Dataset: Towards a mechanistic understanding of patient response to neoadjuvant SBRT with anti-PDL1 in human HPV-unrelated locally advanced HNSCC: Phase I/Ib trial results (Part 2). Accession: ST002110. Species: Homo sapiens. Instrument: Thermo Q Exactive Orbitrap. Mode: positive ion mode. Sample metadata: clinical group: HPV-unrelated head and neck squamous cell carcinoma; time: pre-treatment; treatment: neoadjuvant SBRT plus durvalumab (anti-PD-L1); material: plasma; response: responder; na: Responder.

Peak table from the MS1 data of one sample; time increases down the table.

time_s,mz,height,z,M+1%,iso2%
38,464.858,3.3e5,-,-,-
38,108.949,3.0e5,-,-,-
38,886.760,1.8e5,-,-,-
38,263.013,1.6e5,-,-,-
38,188.176,1.5e5,-,-,-
38,186.118,1.3e5,-,-,-
38,216.014,1.3e5,-,-,-
38,704.867,1.2e5,-,-,-
38,872.790,1.0e5,-,-,-
39,750.787,3.4e5,-,-,-
39,682.800,3.4e5,-,-,-
39,176.936,2.8e5,-,-,-
39,896.794,2.7e5,-,-,-
39,328.884,2.3e5,-,-,-
39,192.910,1.7e5,-,-,-
39,79.990,1.6e5,-,-,-
39,199.991,1.3e5,-,-,-
39,320.034,9.7e4,-,-,-
39,255.120,1.0e5,-,-,-
39,298.052,2.9e5,-,-,-
39,244.870,2.6e5,-,-,-
39,100.917,1.8e5,-,-,-
39,165.988,1.4e5,-,-,-
40,152.032,3.1e5,-,-,-
40,156.877,3.1e5,-,-,-
40,155.043,2.9e5,-,-,-
40,224.885,2.8e5,-,-,-
40,271.964,2.7e5,-,-,-
40,264.972,2.6e5,-,-,-
40,170.854,2.5e5,-,-,-
40,240.859,2.0e5,-,-,-
40,182.902,1.6e5,-,-,-
40,178.008,1.4e5,-,-,-
40,88.039,1.4e5,-,-,-
40,189.134,1.4e5,-,-,-
40,124.937,1.2e5,-,-,-
40,494.840,1.0e5,-,-,-
40,170.042,3.5e5,-,-,-
40,207.998,2.5e5,-,-,-
40,365.105,2.5e5,-,-,-
40,244.079,2.3e5,-,-,-
40,200.907,1.2e5,-,-,-
40,174.896,9.5e4,-,-,-
40,381.025,2.4e5,-,-,-
40,494.976,2.2e5,-,-,-
40,434.973,2.1e5,-,-,-
40,279.055,1.5e5,-,-,-
40,201.984,1.2e5,-,-,-
41,369.009,3.1e5,-,-,-
41,390.991,2.5e5,-,-,-
41,418.998,2.4e5,-,-,-
41,771.093,2.3e5,-,-,-
41,255.037,2.7e5,-,-,-
41,124.036,2.5e5,-,-,-
41,899.260,2.3e5,-,-,-
41,117.068,2.0e5,-,-,-
41,171.076,1.7e5,-,-,-
41,765.083,9.3e4,-,-,-
41,749.111,3.5e5,-,-,-
41,329.095,3.2e5,-,-,-
41,192.032,3.1e5,-,-,-
41,231.097,3.1e5,-,-,-
41,248.148,3.0e5,-,-,-
41,219.134,3.0e5,-,-,-
41,123.055,3.0e5,-,-,-
41,271.089,2.9e5,-,-,-
41,267.058,2.9e5,-,-,-
41,119.083,2.9e5,-,-,-
41,172.133,2.9e5,-,-,-
41,365.300,2.8e5,-,-,-
41,219.097,2.8e5,-,-,-
41,154.050,2.8e5,-,-,-
41,709.792,2.8e5,-,-,-
41,137.046,2.8e5,-,-,-
41,553.136,2.5e5,-,-,-
41,212.999,2.5e5,-,-,-
41,85.028,2.4e5,-,-,-
41,230.990,2.4e5,-,-,-
41,103.054,2.3e5,-,-,-
41,104.053,2.2e5,-,-,-
41,286.128,2.1e5,-,-,-
41,248.096,2.1e5,-,-,-
41,921.242,2.1e5,-,-,-
41,162.076,1.9e5,-,-,-
41,201.030,1.9e5,-,-,-
41,134.027,1.8e5,-,-,-
41,128.070,1.7e5,-,-,-
41,176.066,1.7e5,-,-,-
41,260.149,1.7e5,-,-,-
41,170.032,1.7e5,-,-,-
41,176.128,1.6e5,-,-,-
41,827.923,1.6e5,-,-,-
41,174.112,1.3e5,-,-,-
41,141.066,1.3e5,-,-,-
41,877.279,1.2e5,-,-,-
41,885.106,1.0e5,-,-,-
41,98.096,1.0e5,-,-,-
41,570.971,6.9e4,-,-,-
41,310.976,3.5e5,-,-,-
41,623.141,3.4e5,-,-,-
41,173.078,2.8e5,-,-,-
41,134.045,2.7e5,-,-,-
41,157.097,2.5e5,-,-,-
41,828.089,2.4e5,-,-,-
41,709.934,2.4e5,-,-,-
41,226.045,2.2e5,-,-,-
41,270.958,2.2e5,-,-,-
41,245.077,2.1e5,-,-,-
41,247.128,2.0e5,-,-,-
41,252.971,1.9e5,-,-,-
41,300.158,1.9e5,-,-,-
41,120.966,1.7e5,-,-,-
41,266.174,1.6e5,-,-,-
41,263.087,1.5e5,-,-,-
41,527.071,1.4e5,-,-,-
41,167.056,1.4e5,-,-,-
41,199.082,1.3e5,-,-,-
41,149.060,1.3e5,-,-,-
41,171.063,1.0e5,-,-,-
41,99.044,9.0e4,-,-,-
41,87.080,8.4e4,-,-,-
41,787.065,6.5e4,-,-,-
42,236.164,3.1e5,-,-,-
42,151.035,2.8e5,-,-,-
42,175.031,2.7e5,-,-,-
42,261.131,2.4e5,-,-,-
42,184.985,2.3e5,-,-,-
42,383.964,2.1e5,-,-,-
42,682.063,1.9e5,-,-,-
42,210.127,1.9e5,-,-,-
42,181.026,1.9e5,-,-,-
42,371.997,1.8e5,-,-,-
42,195.122,1.7e5,-,-,-
42,429.021,1.6e5,-,-,-
42,107.070,1.6e5,-,-,-
42,190.992,1.5e5,-,-,-
42,373.159,1.2e5,-,-,-
42,661.100,9.3e4,-,-,-
42,576.979,9.0e4,-,-,-
42,132.987,3.0e5,-,-,-
42,660.081,3.0e5,-,-,-
42,81.520,2.7e5,-,-,-
42,97.991,2.4e5,-,-,-
42,451.013,2.1e5,-,-,-
42,218.984,2.1e5,-,-,-
42,301.141,1.9e5,-,-,-
42,275.991,1.1e5,-,-,-
42,183.974,9.0e4,-,-,-
42,262.906,2.6e5,-,-,-
42,465.967,1.9e5,-,-,-
42,405.946,1.5e5,-,-,-
42,220.118,1.5e5,-,-,-
42,226.083,1.2e5,-,-,-
42,278.881,1.0e5,-,-,-
42,151.048,9.1e4,-,-,-
42,240.924,8.0e4,-,-,-
42,207.014,7.4e4,-,-,-
42,157.083,7.1e4,-,-,-
43,403.967,3.1e5,-,-,-
43,139.018,2.6e5,-,-,-
43,339.037,1.7e5,-,-,-
43,554.996,1.7e5,-,-,-
43,324.001,1.0e5,-,-,-
43,458.023,1.0e5,-,-,-
43,196.878,9.4e4,-,-,-
43,238.862,7.2e4,-,-,-
43,187.126,6.2e4,-,-,-
43,86.060,2.9e5,-,-,-
43,185.128,1.7e5,-,-,-
43,131.010,1.3e5,-,-,-
43,959.197,6.3e4,-,-,-
43,283.262,5.9e4,-,-,-
43,150.027,4.8e4,-,-,-
43,175.511,9.6e4,-,-,-
43,124.087,9.1e4,-,-,-
43,631.129,6.1e4,-,-,-
43,944.226,5.3e4,-,-,-
44,85.078,8.0e4,-,-,-
44,158.981,6.1e4,-,-,-
44,114.073,5.7e4,-,-,-
44,103.057,5.2e4,-,-,-
44,75.044,3.4e4,-,-,-
44,389.987,1.6e5,-,-,-
44,382.988,1.3e5,-,-,-
44,177.102,6.9e4,-,-,-
44,974.152,6.5e4,-,-,-
44,101.047,6.4e4,-,-,-
44,624.140,5.5e4,-,-,-
44,73.398,5.3e4,-,-,-
44,237.168,4.7e4,-,-,-
45,156.984,1.5e5,-,-,-
45,736.076,9.6e4,-,-,-
45,324.217,9.3e4,-,-,-
45,676.075,7.2e4,-,-,-
45,172.152,5.5e4,-,-,-
45,198.010,7.0e4,-,-,-
45,66.978,2.6e4,-,-,-
45,443.985,2.8e5,-,-,-
45,84.057,1.4e5,-,-,-
45,75.080,1.3e5,-,-,-
45,391.986,9.1e4,-,-,-
45,696.058,7.8e4,-,-,-
45,405.965,6.8e4,-,-,-
45,415.032,5.8e4,-,-,-
45,81.045,5.5e4,-,-,-
45,144.085,4.2e4,-,-,-
45,112.007,3.1e4,-,-,-
46,90.507,7.7e4,-,-,-
46,952.172,1.6e5,-,-,-
46,758.058,7.8e4,-,-,-
46,609.175,7.3e4,-,-,-
46,665.087,5.1e4,-,-,-
46,647.126,5.0e4,-,-,-
46,641.108,2.7e5,-,-,-
46,75.063,1.9e5,-,-,-
46,124.036,1.4e5,-,-,-
46,280.163,1.1e5,-,-,-
46,158.037,1.1e5,-,-,-
46,299.105,1.1e5,-,-,-
46,915.231,1.1e5,-,-,-
46,379.990,9.1e4,-,-,-
46,648.101,8.2e4,-,-,-
46,527.182,7.4e4,-,-,-
46,451.166,6.4e4,-,-,-
46,162.065,6.2e4,-,-,-
46,205.086,5.8e4,-,-,-
46,73.398,5.7e4,-,-,-
46,81.070,5.6e4,-,-,-
46,125.038,5.5e4,-,-,-
46,238.952,5.1e4,-,-,-
46,176.055,4.8e4,-,-,-
46,214.032,4.6e4,-,-,-
46,932.195,4.5e4,-,-,-
46,937.210,3.8e4,-,-,-
46,100.039,3.5e4,-,-,-
47,643.105,1.4e5,-,-,-
47,318.060,9.1e4,-,-,-
47,434.991,7.2e4,-,-,-
47,170.039,6.3e4,-,-,-
47,111.541,4.4e4,-,-,-
47,123.040,2.1e5,-,-,-
47,140.985,1.7e5,-,-,-
47,123.055,1.6e5,-,-,-
47,646.101,1.5e5,-,-,-
47,192.050,1.4e5,-,-,-
47,236.957,1.4e5,-,-,-
47,664.088,1.3e5,-,-,-
47,356.009,9.5e4,-,-,-
47,112.519,4.7e4,-,-,-
47,125.096,4.0e4,-,-,-
47,177.087,3.3e5,-,-,-
47,114.055,2.7e5,-,-,-
47,355.011,2.2e5,-,-,-
47,674.076,2.2e5,1,33,-
47,165.055,2.1e5,-,-,-
47,370.999,1.9e5,-,-,-
47,113.071,1.5e5,-,-,-
47,90.507,1.2e5,-,-,-
47,183.085,8.9e4,-,-,-
47,661.085,8.6e4,-,-,-
47,168.982,8.2e4,-,-,-
47,649.099,7.5e4,-,-,-
47,129.102,7.4e4,-,-,-
47,368.995,6.6e4,-,-,-
47,953.175,6.2e4,-,-,-
47,150.027,6.0e4,-,-,-
47,94.546,5.8e4,-,-,-
47,91.027,5.4e4,-,-,-
47,155.003,5.2e4,-,-,-
47,135.101,3.6e4,-,-,-
48,94.045,3.5e5,-,-,-
48,111.039,3.4e5,-,-,-
48,342.015,3.0e5,1,23,-
48,122.547,2.7e5,-,-,-
48,104.070,2.1e5,-,-,-
48,99.092,1.6e5,-,-,-
48,131.533,1.1e5,-,-,-
48,176.010,7.6e4,-,-,-
48,120.025,5.8e4,-,-,-
48,131.118,5.3e4,-,-,-
48,113.107,4.6e4,-,-,-
48,132.531,4.2e4,-,-,-
48,85.078,2.7e4,-,-,-
48,639.103,2.5e5,-,-,-
48,135.003,2.2e5,-,-,-
48,609.146,1.3e5,-,-,-
48,108.023,9.5e4,-,-,-
48,663.090,8.8e4,-,-,-
48,901.236,7.0e4,-,-,-
48,900.262,6.9e4,-,-,-
48,183.101,5.7e4,-,-,-
48,148.023,4.2e4,-,-,-
48,101.107,4.2e4,-,-,-
48,178.551,3.9e4,-,-,-
48,216.018,3.3e4,-,-,-
48,86.060,3.1e5,-,-,-
48,106.086,1.6e5,-,-,-
48,97.076,1.5e5,-,-,-
48,647.102,1.1e5,-,-,-
48,357.007,1.0e5,-,-,-
48,933.198,7.5e4,1,82,53
48,72.044,7.2e4,-,-,-
48,921.195,6.0e4,-,-,-
48,175.012,1.2e5,-,-,-
48,115.086,1.2e5,-,-,-
48,89.071,9.0e4,-,-,-
48,90.091,6.8e4,-,-,-
49,931.193,1.7e5,-,-,-
49,634.104,7.7e4,-,-,-
49,359.007,4.9e4,-,-,-
49,103.058,4.0e4,-,-,-
49,190.084,3.7e4,-,-,-
49,163.075,3.6e4,-,-,-
49,83.037,3.6e4,-,-,-
49,127.086,3.6e4,-,-,-
49,109.101,3.4e4,-,-,-
49,97.534,2.1e4,-,-,-
49,369.041,1.1e5,-,-,-
49,210.009,1.1e5,-,-,-
49,640.105,6.1e4,-,-,-
49,310.022,5.8e4,-,-,-
49,140.082,5.2e4,-,-,-
49,651.087,4.1e4,-,-,-
49,174.012,4.0e4,-,-,-
49,134.039,1.4e5,-,-,-
49,145.097,1.2e5,-,-,-
49,130.987,5.4e4,-,-,-
49,162.034,4.4e4,-,-,-
49,127.039,2.4e4,-,-,-
50,116.107,2.0e5,-,-,-
50,134.117,1.1e5,-,-,-
50,172.004,4.0e4,-,-,-
50,122.060,3.0e4,-,-,-
50,185.153,2.7e4,-,-,-
50,96.515,4.1e4,-,-,-
50,213.185,2.8e4,-,-,-
50,83.085,2.0e4,-,-,-
50,636.104,6.6e4,-,-,-
50,106.520,5.5e4,-,-,-
50,353.009,4.9e4,-,-,-
50,258.111,4.6e4,-,-,-
50,127.979,4.1e4,-,-,-
51,351.012,3.0e5,-,-,-
51,114.055,1.6e5,-,-,-
51,955.200,6.8e4,-,-,-
51,113.060,5.4e4,-,-,-
51,216.018,4.7e4,-,-,-
51,118.050,4.1e4,-,-,-
51,153.127,2.5e4,-,-,-
51,171.006,4.8e4,-,-,-
51,187.000,3.1e4,-,-,-
51,203.067,2.5e4,-,-,-
52,630.107,5.1e4,-,-,-
52,126.055,2.6e4,-,-,-
52,205.118,2.4e4,-,-,-
52,114.055,1.3e5,-,-,-
52,133.032,1.1e5,-,-,-
52,148.043,5.8e4,-,-,-
52,147.029,4.6e4,-,-,-
52,111.044,2.6e4,-,-,-
52,219.047,2.0e5,-,-,-
52,205.029,1.9e5,-,-,-
52,229.012,1.7e5,-,-,-
52,147.044,1.5e5,-,-,-
52,229.154,1.4e5,-,-,-
52,246.055,9.8e4,-,-,-
52,202.029,8.5e4,-,-,-
52,187.985,8.2e4,-,-,-
52,193.034,7.7e4,-,-,-
52,233.982,6.8e4,-,-,-
52,275.009,6.5e4,-,-,-
52,202.118,6.4e4,-,-,-
52,231.007,6.0e4,-,-,-
52,129.018,5.8e4,-,-,-
52,115.028,5.6e4,-,-,-
52,175.024,5.6e4,-,-,-
52,139.003,5.0e4,-,-,-
52,144.065,4.6e4,-,-,-
52,447.992,4.4e4,-,-,-
52,676.074,4.0e4,-,-,-
52,235.169,3.2e4,-,-,-
52,139.112,2.9e4,-,-,-
52,241.215,2.8e4,-,-,-
52,186.993,2.7e4,-,-,-
52,137.046,2.7e4,-,-,-
52,91.054,2.2e4,-,-,-
53,123.044,2.0e5,-,-,-
53,140.996,2.0e5,-,-,-
53,192.069,9.8e4,-,-,-
53,174.034,7.7e4,-,-,-
53,70.065,7.5e4,-,-,-
53,119.049,6.6e4,-,-,-
53,236.074,5.8e4,-,-,-
53,156.024,5.6e4,-,-,-
53,159.113,5.2e4,-,-,-
53,475.051,5.2e4,-,-,-
53,335.978,5.0e4,-,-,-
53,162.076,4.1e4,-,-,-
53,157.122,2.8e4,-,-,-
53,73.065,4.6e4,-,-,-
